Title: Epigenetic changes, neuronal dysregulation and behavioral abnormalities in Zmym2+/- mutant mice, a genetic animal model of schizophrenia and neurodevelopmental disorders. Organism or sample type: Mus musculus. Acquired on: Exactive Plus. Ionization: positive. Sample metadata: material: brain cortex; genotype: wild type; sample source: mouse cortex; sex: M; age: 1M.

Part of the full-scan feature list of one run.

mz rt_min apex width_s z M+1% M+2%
263.056 3.78 1.0e6 3 - - -
317.172 3.83 2.0e6 3 1 18 2
277.179 3.83 8.3e5 6 1 19 -
274.274 3.84 1.4e7 3 1 18 1
466.175 3.87 1.1e6 3 1 23 4
449.154 3.87 9.5e5 235 - - -
243.159 3.87 8.7e5 4 1 15 -
221.117 3.88 8.3e5 3 1 14 -
288.289 3.89 7.4e7 6 1 18 2
239.161 3.91 1.5e6 3 1 12 -
300.289 3.91 3.5e6 3 1 19 2
230.248 3.93 3.1e6 3 1 15 1
244.263 3.93 4.7e6 5 1 17 1
276.196 3.93 7.4e5 5 1 19 -
327.078 3.95 2.1e6 3 1 19 2
304.300 3.96 1.4e6 2 1 23 3
430.888 3.99 2.3e6 3 1 11 83
452.870 3.99 1.5e6 3 1 11 78
428.891 3.99 1.2e6 3 1 12 -
434.882 3.99 8.3e5 3 1 11 22
450.873 3.99 7.6e5 3 1 11 -
343.295 4.02 4.7e6 3 1 20 2
304.284 4.03 3.4e6 3 1 19 2
365.277 4.03 1.7e6 3 1 21 -
235.169 4.04 8.8e5 3 1 18 -
302.305 4.06 4.1e7 3 1 19 2
299.162 4.06 2.8e6 3 1 19 2
277.180 4.06 1.6e6 3 1 22 2
221.117 4.06 9.2e5 3 1 14 -
223.063 4.09 1.8e6 3 1 4 10
258.279 4.09 4.7e6 3 1 17 1
337.075 4.09 1.2e6 3 1 22 13
297.082 4.09 9.7e5 3 - - -
316.321 4.12 2.4e7 7 1 21 2
301.141 4.12 2.1e6 3 1 18 2
279.159 4.13 7.2e6 3 1 17 2
328.321 4.15 9.9e5 3 1 22 3
332.279 4.16 8.9e5 3 1 21 -
376.305 4.17 2.0e6 3 1 23 3
420.332 4.18 1.8e6 3 1 24 4
464.358 4.18 9.9e5 3 1 28 5
285.242 4.19 1.1e6 3 1 20 -
332.331 4.20 1.7e6 3 1 23 4
302.269 4.20 1.0e6 4 1 17 2
324.251 4.20 7.6e5 3 1 18 -
272.295 4.24 2.1e6 7 1 18 1
285.206 4.25 2.3e6 7 1 18 -
273.206 4.27 8.2e5 3 1 17 -
297.203 4.28 3.8e6 3 1 17 1
399.250 4.28 4.6e6 3 1 20 3
310.237 4.30 3.7e6 3 1 20 2
502.316 4.30 1.7e6 3 1 32 7
485.290 4.30 1.2e6 3 1 29 5
300.289 4.30 1.6e6 3 1 20 2
322.271 4.31 1.8e6 3 1 18 2
332.315 4.34 1.1e6 3 1 22 3
236.071 4.35 1.0e7 167 1 11 5
330.336 4.36 1.4e8 3 1 22 2
371.326 4.36 1.6e6 3 1 23 -
284.331 4.36 1.4e6 3 1 20 3
374.362 4.36 9.8e5 3 1 26 -
369.125 4.36 8.7e5 3 1 22 -
304.248 4.39 7.4e5 3 1 18 -
330.210 4.39 1.2e6 3 1 19 6
395.277 4.40 1.9e6 6 - - -
461.285 4.41 7.4e5 3 1 26 3
403.232 4.41 1.2e7 3 1 23 4
425.214 4.41 7.6e6 3 1 21 4
329.159 4.41 1.6e6 3 1 19 4
434.275 4.41 1.6e6 3 1 22 5
302.305 4.42 8.1e5 3 1 20 -
286.310 4.44 1.8e7 3 1 19 2
372.347 4.48 1.8e6 3 1 25 3
389.111 4.52 1.2e6 3 1 30 19
356.352 4.53 7.6e6 5 1 23 3
297.082 4.53 1.1e6 3 - - -
346.331 4.56 1.4e6 3 1 22 3
344.352 4.59 5.9e6 6 1 23 3
404.337 4.59 7.5e5 3 1 23 4
313.273 4.60 1.4e6 4 1 22 3
312.326 4.60 1.1e6 5 1 20 -
326.269 4.62 3.6e6 3 1 22 3
331.224 4.62 1.3e6 3 1 23 3
766.530 4.62 1.9e6 3 - - -
810.556 4.62 8.5e5 4 1 49 14
384.310 4.62 7.7e5 3 1 26 -
370.295 4.63 1.7e7 3 1 22 3
344.225 4.63 9.0e5 3 1 21 5
414.321 4.64 2.6e7 3 1 25 4
634.452 4.64 8.6e6 3 1 35 8
678.478 4.64 5.3e6 3 1 41 10
722.504 4.64 3.2e6 3 1 45 -
767.534 4.64 8.7e5 3 - - -
458.347 4.64 2.9e7 3 1 27 5
502.374 4.64 2.3e7 3 1 30 5
546.400 4.64 1.6e7 3 1 32 7
590.426 4.64 1.1e7 3 1 36 7
397.295 4.64 3.8e6 3 1 23 3
227.127 4.64 8.2e5 3 1 11 -
441.321 4.64 8.3e5 4 1 37 -
365.193 4.64 7.5e5 3 1 24 -
343.211 4.65 1.4e6 3 1 20 4
300.326 4.67 8.2e5 7 1 19 -
568.340 4.68 1.6e6 3 1 35 8
400.342 4.68 1.6e6 3 1 29 4
251.047 4.69 1.7e6 3 1 9 -
526.293 4.69 3.7e6 3 1 31 6
544.340 4.69 2.6e6 3 1 31 7
502.292 4.72 1.7e6 3 1 27 6
325.235 4.75 4.3e7 4 1 18 2
303.253 4.75 1.4e7 3 1 18 2
285.242 4.75 1.1e7 3 1 18 2
627.480 4.75 5.4e6 3 1 37 9
538.317 4.75 2.8e6 4 1 31 5
334.295 4.75 1.2e6 3 1 24 4
320.279 4.75 2.3e6 3 1 17 2
341.208 4.75 1.3e6 4 1 19 -
379.238 4.77 7.8e5 3 1 28 3
496.339 4.82 5.0e6 3 1 28 5
502.316 4.82 2.4e7 3 1 32 6
485.289 4.82 1.2e7 3 1 32 6
516.332 4.82 5.7e6 3 1 33 6
543.343 4.82 3.8e6 3 1 36 -
507.271 4.82 2.2e6 3 1 32 6
428.337 4.82 9.3e5 7 1 26 -
472.363 4.82 8.1e5 7 - - -
424.363 4.83 1.3e6 3 - - -
468.389 4.84 1.3e6 3 1 26 4
380.337 4.84 9.4e5 3 1 21 4
512.415 4.84 7.8e5 4 1 32 -
358.368 4.84 5.4e7 3 1 24 3
314.341 4.93 7.3e6 3 1 22 2
496.340 4.94 4.0e7 3 1 27 5
518.322 4.94 3.9e6 3 1 26 5
454.293 4.96 1.2e6 3 1 26 4
522.355 5.00 3.4e6 4 1 29 6
403.305 5.02 7.3e5 3 1 28 -
420.332 5.03 1.3e7 3 1 24 4
317.268 5.03 1.1e6 3 1 19 -
339.250 5.04 4.9e6 3 1 20 2
356.352 5.07 1.6e6 3 1 24 3
300.290 5.10 9.4e5 4 1 21 -
522.356 5.12 8.8e6 3 1 30 5
371.101 5.12 8.1e5 6 1 28 16
544.337 5.12 8.1e5 3 1 30 6
256.263 5.15 4.1e6 3 1 19 1
278.245 5.15 9.6e5 3 1 17 -
510.356 5.23 1.2e7 3 1 28 5
532.337 5.23 1.0e6 3 1 29 5
428.373 5.23 8.8e5 3 1 28 4
566.348 5.29 3.0e6 2 1 34 4
297.279 5.29 8.4e5 5 1 23 -
438.298 5.29 8.0e5 5 1 26 -
438.244 5.30 1.6e6 8 - - -
683.543 5.31 1.1e8 5 1 43 10
369.240 5.31 5.7e6 7 - - -
421.253 5.31 1.4e6 7 - - -
746.517 5.31 9.5e5 3 - - -
429.252 5.31 9.0e5 7 - - -
353.266 5.31 2.8e8 5 1 21 3
654.332 5.31 9.1e6 3 1 32 11
637.305 5.31 3.6e6 3 1 38 -
271.263 5.32 4.7e6 3 1 20 -
762.504 5.32 1.6e6 3 1 40 -
759.529 5.32 9.6e5 2 - - -
331.284 5.32 1.1e9 3 1 21 2
313.274 5.32 5.7e8 3 1 20 2
348.311 5.32 2.8e8 3 1 21 2
239.237 5.32 4.2e7 3 1 17 1
257.247 5.32 1.7e7 3 1 18 -
686.548 5.32 1.7e6 4 - - -
415.237 5.32 1.3e6 4 - - -
687.578 5.32 1.3e6 3 1 33 -
221.226 5.33 5.3e6 3 1 19 -
680.535 5.33 7.7e5 2 - - -
526.314 5.33 1.1e6 3 - - -
374.306 5.33 7.9e5 5 - - -
691.529 5.34 1.8e6 4 - - -
745.513 5.34 1.7e6 4 - - -
686.577 5.34 2.5e6 3 - - -
353.243 5.34 1.7e6 6 - - -
370.244 5.34 1.3e6 7 - - -
685.577 5.34 8.2e5 2 - - -
362.326 5.35 1.6e7 7 1 22 -
282.279 5.36 2.4e6 4 1 24 -
346.274 5.42 9.7e6 4 1 26 3
566.349 5.43 2.8e6 8 1 33 5
351.229 5.43 1.1e6 4 1 24 -
322.274 5.45 5.8e6 3 1 23 -
327.229 5.45 1.4e6 3 1 24 -
363.253 5.50 1.1e7 6 1 24 3
394.295 5.50 1.5e6 6 1 29 3
385.235 5.51 3.4e6 6 1 23 4
524.371 5.53 1.7e7 3 1 28 5
546.353 5.53 1.5e6 3 1 30 6
482.324 5.55 4.4e6 3 1 25 4
379.282 5.58 3.7e6 5 1 24 3
357.300 5.58 8.4e5 6 1 26 3
367.282 5.63 9.6e6 4 1 21 3
345.300 5.63 2.7e6 3 1 20 3
580.364 5.63 7.5e5 4 1 34 7
362.326 5.64 1.2e6 4 1 22 3
327.289 5.64 1.1e6 3 1 21 3
236.072 5.70 1.1e7 28 1 11 5
377.269 5.74 8.7e5 6 1 26 -
337.271 5.76 1.1e6 6 1 22 -
339.287 5.76 1.0e6 5 1 19 -
284.295 5.78 3.2e6 3 1 20 2
306.277 5.78 7.8e5 3 1 19 -
381.297 5.85 1.0e7 3 1 23 3
359.315 5.85 3.5e6 3 1 23 3
341.305 5.85 2.0e6 3 1 23 3
594.380 5.85 1.7e6 3 1 37 6
466.329 5.91 7.8e5 4 1 27 -
363.286 5.92 7.7e5 2 1 23 -
594.379 5.92 2.6e6 2 1 36 6
466.275 5.94 1.7e6 7 - - -
310.310 5.94 4.9e6 3 1 23 -
390.357 5.96 2.0e7 7 1 27 -
359.315 5.96 6.4e8 3 1 22 3
376.342 5.96 2.8e8 4 1 23 3
341.305 5.96 2.3e8 3 1 22 3
381.297 5.96 2.1e8 6 1 24 3
739.605 5.96 8.9e7 4 1 46 12
267.268 5.96 2.2e7 4 1 18 2
285.279 5.96 6.6e6 4 1 22 -
249.258 5.96 3.7e6 3 1 25 -
368.425 5.96 1.9e6 4 1 34 -
398.274 5.96 1.4e6 6 - - -
818.566 5.96 1.0e6 4 1 51 -
801.576 5.96 1.0e6 3 1 52 -
747.592 5.96 7.3e5 5 1 49 -
299.294 5.96 2.2e6 4 1 25 -
742.639 5.97 1.3e6 3 1 67 -
392.364 5.98 7.5e5 5 - - -
449.285 5.98 1.3e6 6 - - -
397.271 5.99 5.0e6 7 - - -
443.268 5.99 1.0e6 5 1 37 -
350.306 5.99 7.8e5 3 - - -
594.380 6.06 2.6e6 9 1 37 7
422.326 6.13 1.4e6 4 1 26 4
391.284 6.14 9.6e6 4 1 26 4
413.266 6.14 3.4e6 4 1 26 4
336.326 6.16 2.6e6 3 1 24 3
358.308 6.16 1.4e6 3 - - -
353.266 6.20 1.4e6 31 1 22 -
371.316 6.23 3.7e6 4 1 23 3
393.298 6.23 1.2e6 4 1 22 3
365.303 6.44 8.8e5 4 1 22 -
425.339 6.46 9.3e5 4 1 32 5
573.406 6.58 1.7e6 5 1 33 5
552.427 6.59 8.6e5 4 - - -
338.342 6.60 2.3e8 3 1 24 3
360.323 6.60 4.2e7 4 1 24 3
369.384 6.60 2.3e7 4 1 25 3
675.676 6.60 1.8e7 3 1 50 12
697.658 6.60 8.5e6 3 1 43 12
551.424 6.60 2.6e6 4 - - -
376.297 6.60 2.1e6 4 - - -
321.315 6.60 1.9e6 3 1 27 -
396.394 6.60 1.0e6 4 1 26 -
778.631 6.62 1.5e6 7 1 55 17
746.663 6.63 1.6e6 3 1 58 13
387.347 6.64 4.6e6 4 1 25 4
369.336 6.64 1.3e6 4 1 25 -
409.329 6.65 1.1e7 4 1 25 4
404.373 6.65 3.4e6 4 1 26 5
622.444 6.65 1.2e7 4 1 35 7
419.316 6.73 2.8e7 12 1 28 -
450.358 6.73 5.2e6 12 1 30 -
477.369 6.73 1.1e6 12 - - -
457.271 6.74 1.1e6 11 1 31 3
441.297 6.75 1.3e7 11 1 29 5
421.321 6.75 1.2e6 10 - - -
859.606 6.75 1.1e6 7 1 60 20
654.380 6.75 7.7e5 11 1 42 -
439.355 6.92 1.1e6 3 1 30 -
512.504 6.92 1.0e6 3 1 38 7
433.331 6.99 8.5e5 13 1 32 -
340.357 7.16 1.3e6 3 1 25 -
366.373 7.26 2.2e6 3 1 27 3
388.355 7.26 8.6e5 3 1 27 -
437.360 7.31 2.2e6 3 1 26 3
447.347 7.38 1.6e6 4 1 29 -
469.329 7.39 8.9e5 4 1 33 6
237.075 7.46 1.2e6 49 - - -
369.352 7.51 8.3e7 4 1 29 4
409.344 7.51 3.4e6 3 1 28 7
795.699 7.51 7.8e5 3 1 49 16
531.408 7.59 3.7e6 4 1 32 2
564.429 7.62 2.0e6 4 1 37 5
569.385 7.63 7.8e5 5 1 34 -
236.072 7.66 1.1e7 54 - - -
884.544 7.69 1.2e6 3 1 58 18
678.507 7.79 7.5e5 4 1 40 12
441.298 7.85 1.3e6 44 - - -
465.392 7.95 1.5e6 3 1 30 4
704.522 7.96 7.8e5 8 1 43 -
657.235 7.97 1.4e6 4 1 29 9
919.494 7.97 8.7e5 4 2 101 -
568.566 8.00 1.0e6 4 1 39 9
880.512 8.08 1.9e6 4 1 57 17
778.538 8.09 8.0e5 4 1 47 14
730.536 8.13 1.3e6 18 - - -
754.538 8.15 9.3e5 4 1 51 13
804.554 8.25 3.2e6 6 1 51 15
762.507 8.25 1.3e6 5 1 49 13
781.556 8.30 3.1e6 6 - - -
813.497 8.30 2.7e6 3 1 41 11
536.165 8.30 1.3e6 3 1 43 27
738.506 8.30 1.2e6 4 - - -
796.507 8.30 1.1e6 3 1 41 -
706.538 8.31 9.3e7 3 1 42 11
728.519 8.31 1.2e7 3 1 45 -
780.553 8.32 6.4e6 6 - - -
773.945 8.32 3.2e6 4 2 93 -
366.139 8.32 1.1e6 4 1 16 -
802.535 8.32 9.3e5 6 1 51 -
900.555 8.33 1.2e6 4 1 53 19
878.568 8.33 4.3e6 5 1 61 21
836.522 8.33 2.6e6 3 1 57 15
550.628 8.33 9.6e5 5 1 53 10
792.553 8.34 1.0e6 4 - - -
703.575 8.35 1.4e7 4 1 45 11
725.556 8.36 3.5e6 3 1 44 10
808.512 8.36 1.6e6 4 1 53 13
599.503 8.37 3.6e6 4 1 41 10
859.533 8.37 1.9e6 3 1 52 16
876.558 8.38 6.1e6 3 1 53 -
881.514 8.38 1.9e6 3 1 53 20
854.569 8.39 7.5e6 3 1 55 17
812.521 8.40 1.9e6 3 1 52 15
830.569 8.40 4.2e6 6 1 52 16
725.517 8.41 2.1e6 3 1 47 12
768.553 8.41 1.2e6 4 1 53 13
788.520 8.41 1.8e6 4 1 48 21
748.569 8.41 8.9e5 4 1 43 -
756.551 8.43 3.1e6 13 1 46 13
822.522 8.46 1.4e6 3 1 49 10
839.511 8.46 3.3e6 6 1 47 11
755.036 8.47 1.0e6 4 1 19 -
754.534 8.47 1.8e7 7 1 45 -
770.509 8.47 9.2e5 7 - - -
690.506 8.47 7.5e5 5 1 40 -
732.553 8.48 1.6e8 8 1 44 11
838.536 8.48 7.8e5 3 - - -
596.597 8.48 2.4e6 3 1 46 9
740.545 8.49 3.1e6 3 1 50 13
560.501 8.49 2.8e6 3 1 39 7
520.508 8.49 1.2e6 3 - - -
834.527 8.50 3.7e6 5 1 57 16
538.519 8.50 2.9e6 3 1 37 8
907.529 8.51 1.7e6 4 1 52 -
902.574 8.52 5.6e6 4 1 53 16
751.571 8.52 4.3e6 4 1 48 11
625.518 8.52 2.7e6 4 1 47 13
729.590 8.53 2.5e7 4 1 45 11
884.542 8.53 3.8e6 4 - - -
885.546 8.53 3.5e6 4 1 43 12
705.590 8.54 1.0e6 3 - - -
751.532 8.54 8.2e5 3 1 40 -
742.534 8.55 3.3e6 3 1 47 -
791.543 8.55 8.3e5 3 2 103 -
720.553 8.55 4.5e7 3 1 45 11
913.528 8.55 1.9e6 3 1 56 18
844.523 8.55 1.0e6 5 1 54 25
828.550 8.56 2.0e7 5 1 51 14
766.579 8.56 4.5e6 2 1 47 15
810.525 8.56 8.5e5 3 1 68 -
856.584 8.57 1.4e6 3 1 50 22
829.049 8.57 8.0e5 3 - - -
744.598 8.57 4.3e6 3 1 49 10
726.586 8.57 1.1e6 4 1 55 -
814.535 8.57 7.7e5 4 1 45 -
817.557 8.57 7.4e5 4 2 111 -
864.620 8.58 7.4e5 5 1 62 -
806.568 8.58 3.9e8 4 1 51 14
764.522 8.59 1.1e8 4 1 47 13
786.503 8.60 8.1e6 4 1 52 14
808.489 8.60 9.6e5 4 1 54 -
532.439 8.60 9.3e5 3 1 33 -
717.589 8.61 2.1e6 3 1 48 12
758.569 8.61 1.6e8 3 1 46 12
780.550 8.62 8.1e6 3 1 50 -
716.521 8.63 3.0e6 3 1 47 -
793.052 8.63 7.7e5 2 - - -
692.557 8.64 1.5e6 4 1 49 -
782.568 8.65 5.2e8 4 1 48 13
740.522 8.65 2.8e7 4 1 45 12
793.557 8.65 2.1e6 4 1 60 -
840.621 8.66 8.2e5 5 1 58 24
762.503 8.66 2.5e6 4 1 55 -
743.531 8.66 7.4e5 4 - - -
804.550 8.67 2.7e7 5 1 47 -
564.535 8.67 1.9e7 4 1 40 8
546.524 8.67 5.8e6 5 1 44 9
805.052 8.67 1.7e6 4 - - -
794.059 8.67 1.5e6 4 - - -
820.523 8.67 1.4e6 5 - - -
586.517 8.68 5.7e6 4 1 39 9
